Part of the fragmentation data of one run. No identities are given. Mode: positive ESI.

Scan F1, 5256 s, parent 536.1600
299.0616 999
417.8571 579
149.0448 538
281.0510 532
476.8699 370
415.0363 310
344.9760 292
167.0553 188
320.9192 181
358.8435 164
359.0284 149
221.0840 98
302.9084 90
322.9142 89

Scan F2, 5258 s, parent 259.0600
185.2291 999
229.1610 615
241.2072 554
217.1828 483
200.2239 446
201.2532 328
199.2521 326
202.2451 250
213.2459 153
216.2686 145
149.1665 143
113.0576 117
104.0785 87
139.0853 78

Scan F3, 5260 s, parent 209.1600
191.1609 999
149.1263 771
167.1309 396
191.9952 190

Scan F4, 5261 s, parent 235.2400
118.1437 999
138.1539 182
217.2394 154
193.0884 127
178.1786 115
175.1929 81
132.1703 74
153.1556 67
218.2345 40

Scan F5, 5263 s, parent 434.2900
416.4478 999
417.4528 825
323.0971 798
349.3442 550
376.3187 470
374.3092 470
322.1349 423
321.0897 414
325.2079 319
390.2076 191
178.0042 170
399.3286 152
377.2859 148
335.3121 142

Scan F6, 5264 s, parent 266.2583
140.1868 999
248.2927 899
210.0296 381
224.2823 206
153.1950 134
126.1605 112
168.1414 103
128.1480 72
113.9468 51
184.1494 48

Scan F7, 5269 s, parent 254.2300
152.1448 999
195.2428 740
194.1918 723
140.1671 661
212.1552 505
153.1302 471
157.1721 145
112.0232 108
169.1778 107
184.1960 95
238.0206 66
165.2119 61
167.2158 58
248.8201 47

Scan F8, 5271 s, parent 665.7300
609.6575 999
646.9987 481
647.9724 463
648.8696 219
608.6600 208
630.7708 111
553.6403 85
607.8558 58
552.5828 51
581.3672 45

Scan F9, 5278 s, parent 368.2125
132.0984 999
349.8028 64
308.3730 60

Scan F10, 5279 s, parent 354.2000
103.1095 999
175.1257 738
337.3908 422
118.1598 339
335.4117 42

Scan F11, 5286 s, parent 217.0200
157.1848 999
199.2458 618
173.1852 326
155.1516 280
176.2287 245
159.1221 230
158.1396 224
143.1432 146
177.0329 92
189.2357 75
133.0983 57
180.1824 56
163.1487 49
139.0289 46

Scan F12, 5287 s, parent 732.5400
184.2295 999
715.8624 274
714.9481 264
714.0460 164
672.2629 124
647.6011 118
674.4756 102
591.9307 93
673.2671 80
547.6761 75
496.7200 51
688.5947 48

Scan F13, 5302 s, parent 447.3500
289.2321 999
141.1249 554
431.2338 471
307.2765 329
429.4950 258
430.3477 191
389.2684 78
235.2446 75
288.1266 71
362.1173 61
387.2464 58
141.8420 46

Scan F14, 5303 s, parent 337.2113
279.2592 999
293.3362 910
179.0900 665
253.1877 503
295.3588 501
191.2259 450
252.2442 408
275.7218 377
304.2992 337
149.1721 333
294.3023 326
185.2062 320
247.2797 314
328.1161 302

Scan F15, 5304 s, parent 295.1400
278.3348 999
196.2477 748
180.2339 636
259.2255 256
138.1789 244
235.2659 220
182.2246 173
234.2772 134
197.0106 128
141.1099 94
179.2250 52
251.3168 52
207.2148 50
177.2192 46

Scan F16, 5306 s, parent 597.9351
580.6838 999
579.6298 664
537.8254 553
513.3541 537
540.5583 457
581.6695 450
539.1336 273
562.7604 218
455.3441 194
535.1098 167
526.3925 157
340.2126 150
561.5256 142
496.2825 141

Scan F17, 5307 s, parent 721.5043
703.7062 999
704.6998 593
702.8851 514
661.8627 509
597.7866 470
184.1275 397
660.8130 374
595.5884 343
663.8145 253
636.4552 250
678.6265 228
580.6776 219
677.4846 212
662.7771 208

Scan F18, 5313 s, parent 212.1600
154.1420 999
194.1584 939
155.1493 810
195.2010 324
170.2184 301
113.1336 297
138.1581 188
114.1234 134
141.1096 112
155.9532 102
169.1652 75
86.0994 55
170.9937 42

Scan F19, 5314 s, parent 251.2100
154.1979 999
233.2657 370
191.2457 185
124.1463 126
139.1587 118
180.1834 111
209.2431 73
205.2279 73
140.1279 48
117.1365 45
175.1874 44
155.0909 42

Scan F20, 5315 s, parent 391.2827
279.3438 999
149.1456 958
167.1629 166
373.3900 136

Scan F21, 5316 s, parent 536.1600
476.8701 999
417.8571 447
299.0616 402
281.0510 215
415.0363 212
320.9193 155
149.0448 150
451.8624 121
322.9145 87
358.8433 87
434.8600 83
302.9087 70
167.0554 67
359.0281 66

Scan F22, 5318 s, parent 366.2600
348.3329 999
349.4021 531
307.2724 154
324.3964 145
308.3138 131
268.3319 129
330.3248 111
226.2096 102
331.3714 88
321.3824 63
180.0915 62
240.2647 59
221.2398 54
322.2635 54

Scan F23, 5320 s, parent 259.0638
185.1761 999
241.2528 871
198.2492 670
200.2292 311
203.2616 151
129.1329 146
216.2647 115
162.9236 90
176.1202 89
215.2333 81
187.1977 72
160.1374 68
164.0268 62
175.2219 61

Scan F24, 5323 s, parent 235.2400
138.1702 999
193.1476 930
175.1982 555
218.2443 287
174.2206 116
118.9561 106
176.1117 91
153.9067 74
193.9526 56
133.0118 49

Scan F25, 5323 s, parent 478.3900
419.8522 999
418.8549 364
322.9141 337
360.8382 309
304.9038 162
359.8423 76

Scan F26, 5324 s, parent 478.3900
459.9266 999
418.8228 996
393.3164 860
469.7342 538
419.7173 522
434.3987 473
357.2445 409
394.1378 324
364.3603 257
361.2907 255
421.3528 247
405.4446 221
360.3635 208
436.4433 206

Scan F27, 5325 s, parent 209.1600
191.2218 999
149.1589 682
192.1399 111

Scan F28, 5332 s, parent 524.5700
507.6058 999
464.3837 376
439.4015 321
465.2758 287
482.6840 171
461.4248 130
516.1947 118
488.9292 113
478.3726 111
466.3380 105
440.3232 97
382.1676 84
467.0504 82
421.3819 73

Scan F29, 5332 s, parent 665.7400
665.7359 999
352.3935 160
646.7211 73
353.3965 44
647.7256 43
419.8529 41
478.8648 29
356.3886 17
360.8374 11
288.9089 11
306.9205 10
338.3774 8
347.9222 7

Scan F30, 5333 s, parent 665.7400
609.6418 999
647.9609 560
647.0444 344
648.9235 229
608.6382 186
605.9603 169
630.7673 111
553.5817 107
546.9830 102
607.1264 79
548.0453 73
607.9306 64
565.1674 56

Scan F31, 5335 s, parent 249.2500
132.1513 999

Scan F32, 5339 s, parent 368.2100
351.3936 999
132.9383 418
296.1192 218
325.3510 192
238.2717 142
359.9309 125
275.3008 119
266.7935 115
150.1838 114
304.7972 110
352.1600 107
224.2833 103
310.3750 98
296.9247 91

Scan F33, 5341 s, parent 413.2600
301.2601 999
395.4653 403
353.3929 159
355.1785 123
328.0570 119
302.2455 106
255.2726 87
313.3845 84
396.3492 65
329.1738 51
371.2847 45
377.3947 42

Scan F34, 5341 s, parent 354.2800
103.1042 999
175.1485 704
337.3303 483

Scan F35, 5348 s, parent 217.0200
157.1545 999
173.1226 446
158.1340 420
176.1324 280
175.1349 213
155.2021 208
59.0789 199
127.1086 186
147.1101 140
114.1060 121
143.1888 108
189.1623 85
181.2015 75
201.0920 74

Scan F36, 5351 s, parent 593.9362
534.0194 999
420.0131 214
534.8396 140
576.6581 125
575.7239 111
535.9052 68
490.1347 67
585.4742 49
577.4288 48

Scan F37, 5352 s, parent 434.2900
416.4106 999
417.3964 753
349.1736 434
376.2302 382
323.0301 344
321.1592 278
374.4035 262
322.3408 192
350.1748 153
335.2442 142
323.9894 136
325.0647 134
398.4834 98
399.4838 98

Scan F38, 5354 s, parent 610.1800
355.0697 999
285.0095 291
221.0841 245
299.0617 243
239.0945 184
591.6628 180
149.0448 160
297.3344 127
353.3973 126
296.3311 117
281.0511 115
352.3930 102
400.9848 100
415.0365 88

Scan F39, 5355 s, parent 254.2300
237.2898 999
138.1266 878
195.2162 246
237.9430 188
183.0303 119
210.2023 78
211.0089 73
141.1249 64
125.0394 40

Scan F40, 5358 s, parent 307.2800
235.2990 999
178.2090 357
153.1439 178
249.2722 139
265.3021 66
155.1622 65
208.1961 58
138.9218 57
236.2228 53
205.2344 51
261.2819 50
206.7804 49
263.2885 46
223.1877 44

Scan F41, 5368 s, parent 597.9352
538.2010 999
579.7795 966
537.5296 674
580.7856 521
513.3867 436
581.7559 430
554.1724 397
539.2176 322
540.3429 261
555.5462 240
562.8069 216
541.4768 213
517.4770 161
408.4299 160

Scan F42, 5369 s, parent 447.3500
289.1555 999
141.1277 777
431.2821 529
429.4632 385
307.3373 381
235.2005 220
99.1121 180
149.1906 108
387.2454 103
430.4757 88
388.8353 55
301.3554 51
362.2282 49
363.1683 46

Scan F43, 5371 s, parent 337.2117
277.2957 999
249.2318 316
193.2388 289
263.3286 202
132.9413 173
137.1769 170
253.1378 147
202.2127 117
267.2711 93
169.2137 91
293.3424 82
163.1969 80
287.3173 78
220.8064 77

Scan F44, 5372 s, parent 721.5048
703.9720 999
184.2040 444
595.6279 439
661.6456 388
597.7542 358
704.9778 242
702.8462 240
636.7919 235
639.7626 233
663.5726 197
443.4446 196
606.7592 168
678.1045 168
676.9739 162

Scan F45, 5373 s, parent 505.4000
487.5727 999
445.3396 222
488.5119 186
420.1101 166
496.8468 160
461.3414 108
446.4595 107
448.4623 94
447.3000 93
417.3265 90
421.2388 84
283.1566 77
463.4440 70
469.6566 58

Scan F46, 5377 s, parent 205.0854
148.9997 999
163.0790 760
164.0481 71
107.1395 65

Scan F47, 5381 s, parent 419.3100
275.2708 999
127.1287 650
401.4801 537
293.3036 419
149.0700 193
402.4830 137
359.3032 114
275.8860 106
361.2119 103
355.4107 53
334.2692 52
382.8298 43

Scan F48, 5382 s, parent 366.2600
154.1205 999
268.3018 424
348.2199 288
348.3246 232
107.9660 226
342.7236 216
316.7016 207
130.8612 198
264.2636 192
151.9368 188
224.1986 179

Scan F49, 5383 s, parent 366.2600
349.4270 999
306.3484 448
309.2739 322
307.2810 278
320.3203 144
323.4005 143
264.9887 128
308.2743 105
357.8867 83
281.1652 72
275.2996 71
222.2281 58
347.7397 56
285.1984 55

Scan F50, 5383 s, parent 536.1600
476.8699 999
299.0617 833
417.8571 474
281.0511 430
415.0364 419
149.0448 321
320.9193 176
167.0554 132
359.0284 131
451.8622 131
344.9763 105
322.9147 101
358.8439 90
434.8601 86

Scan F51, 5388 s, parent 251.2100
154.1854 999
194.2110 328
234.2639 228
139.1748 190
209.1203 100
205.1980 59
175.1652 57
152.0544 56
251.2111 56
154.9415 50
195.1671 49

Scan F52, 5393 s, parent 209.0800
191.1956 999
149.1190 666
167.0848 471
192.2132 62
181.2256 40

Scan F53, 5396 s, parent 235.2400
138.1401 999
193.0896 798
217.2312 785
218.2442 186
179.1062 72
194.0313 58
133.1148 51
139.1399 45

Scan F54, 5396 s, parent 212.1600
155.1965 999
194.1809 417
139.1369 303
170.1974 297
138.1847 153
195.2166 145
184.1164 122
168.1515 79
126.9643 74
150.1947 54
176.0136 47
185.1579 46

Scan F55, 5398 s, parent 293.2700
275.3409 999
257.3031 184
222.1830 181
237.1822 171
154.1986 144
219.7776 124
258.2835 107
265.7232 86
177.1160 65
156.9641 60
151.1082 46
174.8215 44

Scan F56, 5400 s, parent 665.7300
609.6288 999
647.9144 541
646.9887 467
608.6378 230
648.9302 189
553.6798 133
547.0451 121
607.3043 120
630.7454 108
606.1793 104
605.4181 99
548.0421 76
436.3524 52
620.9337 50

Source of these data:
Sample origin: Homo sapiens
Instrument: LTQ Orbitrap Velos
Study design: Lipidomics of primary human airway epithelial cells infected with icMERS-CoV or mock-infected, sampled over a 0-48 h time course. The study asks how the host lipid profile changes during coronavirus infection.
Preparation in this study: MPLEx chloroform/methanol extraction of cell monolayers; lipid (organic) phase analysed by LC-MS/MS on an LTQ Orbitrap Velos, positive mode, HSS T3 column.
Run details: material: primary human airway epithelial cells; time: 48 h; method: lipidomics LC-MS/MS positive mode, HSS T3 column, LTQ Orbitrap Velos; treatment: mock infection
Study: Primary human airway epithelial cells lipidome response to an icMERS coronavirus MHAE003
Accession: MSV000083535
